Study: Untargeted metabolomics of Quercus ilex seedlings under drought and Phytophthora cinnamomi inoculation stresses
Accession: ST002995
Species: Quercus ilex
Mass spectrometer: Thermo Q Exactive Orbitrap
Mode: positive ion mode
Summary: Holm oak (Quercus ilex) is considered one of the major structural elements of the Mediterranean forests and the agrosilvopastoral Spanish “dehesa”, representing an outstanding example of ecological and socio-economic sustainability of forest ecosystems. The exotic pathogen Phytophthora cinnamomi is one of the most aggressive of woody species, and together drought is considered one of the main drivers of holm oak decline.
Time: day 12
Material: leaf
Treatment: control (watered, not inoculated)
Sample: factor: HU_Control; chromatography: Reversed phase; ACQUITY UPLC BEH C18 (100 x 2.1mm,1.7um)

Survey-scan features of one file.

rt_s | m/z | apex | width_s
393 | 554.427 | 1.7e6 | 3
393 | 531.219 | 1.4e6 | 2
393 | 277.717 | 1.3e6 | 3
393 | 317.122 | 1.3e6 | 3
394 | 167.070 | 2.8e6 | 3
394 | 167.143 | 2.1e6 | 3
394 | 379.174 | 2.0e6 | 3
394 | 667.234 | 1.7e6 | 3
394 | 350.217 | 1.5e6 | 3
394 | 147.044 | 1.3e6 | 6
394 | 109.101 | 6.0e6 | 2
394 | 151.111 | 3.1e6 | 3
394 | 333.190 | 2.7e6 | 3
394 | 254.211 | 1.8e6 | 3
394 | 169.122 | 7.5e6 | 3
394 | 123.117 | 5.4e6 | 3
394 | 165.127 | 5.0e6 | 3
394 | 127.111 | 4.2e6 | 3
394 | 201.148 | 3.0e6 | 3
394 | 109.065 | 2.2e6 | 3
395 | 361.294 | 2.2e6 | 3
395 | 401.158 | 1.9e6 | 4
395 | 419.329 | 2.2e6 | 3
395 | 430.321 | 1.5e6 | 4
395 | 90.617 | 1.3e6 | 4
395 | 125.986 | 2.8e6 | 2
395 | 424.761 | 4.9e6 | 3
395 | 99.199 | 2.9e6 | 3
395 | 88.063 | 2.7e6 | 3
395 | 88.065 | 2.4e6 | 3
395 | 90.619 | 1.3e6 | 4
396 | 90.506 | 3.2e6 | 4
396 | 811.567 | 2.1e6 | 3
396 | 423.256 | 5.4e6 | 3
396 | 439.269 | 4.8e6 | 3
396 | 809.621 | 4.4e6 | 3
396 | 387.794 | 2.3e6 | 2
396 | 446.258 | 1.3e6 | 3
396 | 90.507 | 2.9e6 | 4
396 | 424.261 | 1.9e6 | 4
396 | 427.757 | 1.4e6 | 4
397 | 575.431 | 2.6e6 | 3
397 | 837.652 | 2.0e6 | 5
397 | 523.274 | 1.5e6 | 3
397 | 478.227 | 7.1e6 | 3
397 | 250.077 | 1.8e6 | 3
397 | 417.153 | 1.7e6 | 6
398 | 509.885 | 3.1e6 | 3
398 | 469.337 | 1.3e6 | 3
398 | 225.148 | 3.2e6 | 3
398 | 395.793 | 2.2e6 | 3
398 | 491.319 | 2.1e6 | 2
398 | 637.224 | 1.4e6 | 3
399 | 193.086 | 3.5e6 | 18
399 | 172.978 | 1.9e6 | 7
399 | 520.875 | 1.9e6 | 3
399 | 315.180 | 1.5e6 | 3
399 | 153.127 | 1.1e7 | 3
399 | 135.116 | 1.0e7 | 4
399 | 179.143 | 5.1e6 | 5
399 | 333.190 | 4.7e6 | 3
399 | 350.217 | 3.7e6 | 3
399 | 171.137 | 3.6e6 | 3
399 | 417.142 | 2.0e6 | 3
399 | 844.586 | 1.5e6 | 3
399 | 359.148 | 1.4e6 | 4
399 | 249.146 | 7.9e6 | 3
399 | 137.132 | 4.5e6 | 3
399 | 195.135 | 2.4e6 | 3
399 | 455.188 | 2.1e6 | 9
399 | 272.221 | 1.4e6 | 2
400 | 611.245 | 4.5e6 | 3
400 | 445.182 | 1.7e6 | 3
400 | 441.208 | 1.3e6 | 3
400 | 525.193 | 1.8e6 | 3
400 | 517.203 | 1.6e6 | 3
400 | 399.271 | 6.4e6 | 3
400 | 134.996 | 6.2e6 | 3
400 | 545.255 | 4.5e6 | 4
400 | 251.161 | 3.9e6 | 3
400 | 211.169 | 3.3e6 | 3
400 | 238.141 | 1.4e6 | 3
401 | 561.229 | 3.8e6 | 5
401 | 835.313 | 1.9e6 | 3
401 | 115.054 | 2.0e6 | 1
401 | 254.211 | 1.1e7 | 4
401 | 379.304 | 4.4e6 | 12
401 | 299.122 | 3.3e6 | 3
401 | 607.213 | 3.1e6 | 3
401 | 91.054 | 1.9e6 | 2
401 | 319.069 | 1.3e6 | 3
402 | 122.072 | 7.6e6 | 3
402 | 105.070 | 7.4e6 | 2
402 | 577.224 | 4.1e6 | 3
402 | 277.128 | 3.6e6 | 3
402 | 109.064 | 3.0e6 | 3
402 | 129.054 | 2.2e6 | 3
402 | 223.169 | 1.9e6 | 3
402 | 540.345 | 1.4e6 | 2
402 | 215.161 | 1.3e6 | 3
402 | 332.199 | 9.9e6 | 2
402 | 147.116 | 9.5e6 | 3
402 | 109.101 | 7.4e6 | 3
402 | 340.096 | 5.5e6 | 3
402 | 123.080 | 5.2e6 | 3
402 | 247.109 | 4.8e6 | 3
402 | 308.070 | 4.3e6 | 3
402 | 399.237 | 4.1e6 | 3
402 | 436.272 | 3.3e6 | 2
402 | 311.078 | 3.1e6 | 3
402 | 421.219 | 2.8e6 | 3
402 | 309.154 | 2.5e6 | 3
402 | 391.135 | 2.4e6 | 3
402 | 501.251 | 1.9e6 | 2
402 | 349.148 | 1.5e6 | 4
402 | 131.085 | 1.5e6 | 3
402 | 229.479 | 1.3e6 | 1
402 | 117.070 | 5.2e6 | 3
402 | 325.132 | 5.1e6 | 3
402 | 119.085 | 4.2e6 | 3
402 | 107.049 | 3.7e6 | 3
402 | 523.177 | 3.5e6 | 3
402 | 237.184 | 2.9e6 | 3
402 | 219.174 | 2.7e6 | 4
402 | 326.117 | 1.8e6 | 3
402 | 309.078 | 1.8e6 | 3
402 | 357.260 | 1.7e6 | 4
402 | 516.215 | 1.3e6 | 3
403 | 317.072 | 1.8e6 | 3
403 | 200.164 | 1.4e6 | 3
403 | 473.234 | 2.1e6 | 4
403 | 609.250 | 2.1e6 | 3
404 | 247.130 | 1.1e7 | 3
404 | 423.234 | 7.8e6 | 3
404 | 203.179 | 5.9e6 | 3
404 | 165.127 | 3.6e6 | 4
404 | 237.148 | 2.9e6 | 3
404 | 418.279 | 1.6e6 | 3
404 | 547.344 | 1.5e6 | 5
404 | 391.172 | 4.2e6 | 3
404 | 553.188 | 4.1e6 | 3
404 | 221.189 | 2.4e6 | 3
404 | 573.251 | 2.2e6 | 4
404 | 609.213 | 2.1e6 | 3
404 | 273.075 | 1.5e6 | 3
405 | 209.080 | 5.0e6 | 6
405 | 667.234 | 2.0e6 | 3
405 | 125.096 | 1.8e6 | 3
405 | 149.997 | 1.3e6 | 175
405 | 151.111 | 1.2e7 | 3
405 | 561.229 | 4.9e6 | 3
405 | 575.208 | 2.8e6 | 3
405 | 413.214 | 1.5e6 | 3
405 | 139.111 | 1.5e6 | 3
405 | 341.138 | 1.4e6 | 3
406 | 229.119 | 9.3e6 | 3
406 | 236.167 | 2.5e6 | 15
406 | 835.313 | 2.5e6 | 3
406 | 137.059 | 2.5e6 | 3
406 | 229.179 | 2.3e6 | 3
406 | 464.308 | 2.0e6 | 3
406 | 442.326 | 1.3e6 | 3
406 | 547.214 | 6.1e6 | 3
406 | 555.276 | 1.5e6 | 3
406 | 195.135 | 1.4e6 | 3
406 | 163.111 | 1.3e6 | 3
406 | 129.054 | 2.3e6 | 8
406 | 397.183 | 1.9e6 | 7
406 | 193.119 | 1.7e6 | 3
407 | 253.177 | 9.5e6 | 3
407 | 233.151 | 7.3e6 | 3
407 | 213.184 | 6.8e6 | 3
407 | 211.169 | 6.2e6 | 3
407 | 193.158 | 3.2e6 | 3
407 | 459.219 | 1.6e6 | 3
407 | 545.255 | 4.7e6 | 4
407 | 158.154 | 2.9e6 | 3
407 | 251.085 | 1.9e6 | 3
407 | 507.182 | 1.4e6 | 3
407 | 377.289 | 1.3e6 | 4
408 | 463.216 | 4.9e6 | 3
408 | 480.243 | 1.4e6 | 3
408 | 689.492 | 1.4e6 | 2
408 | 523.274 | 1.3e6 | 3
408 | 334.259 | 2.2e6 | 3
408 | 505.351 | 1.5e6 | 2
409 | 480.301 | 1.9e6 | 3
409 | 361.294 | 1.8e6 | 6
409 | 486.862 | 1.6e6 | 5
409 | 475.871 | 1.4e6 | 4
409 | 595.143 | 3.1e6 | 3
409 | 481.302 | 2.1e6 | 3
409 | 479.798 | 1.7e6 | 3
409 | 495.812 | 1.6e6 | 3
410 | 540.243 | 1.0e7 | 3
410 | 163.075 | 9.4e6 | 6
410 | 377.159 | 6.0e6 | 3
410 | 325.127 | 4.7e6 | 3
410 | 475.216 | 2.5e6 | 4
410 | 523.216 | 2.1e6 | 3
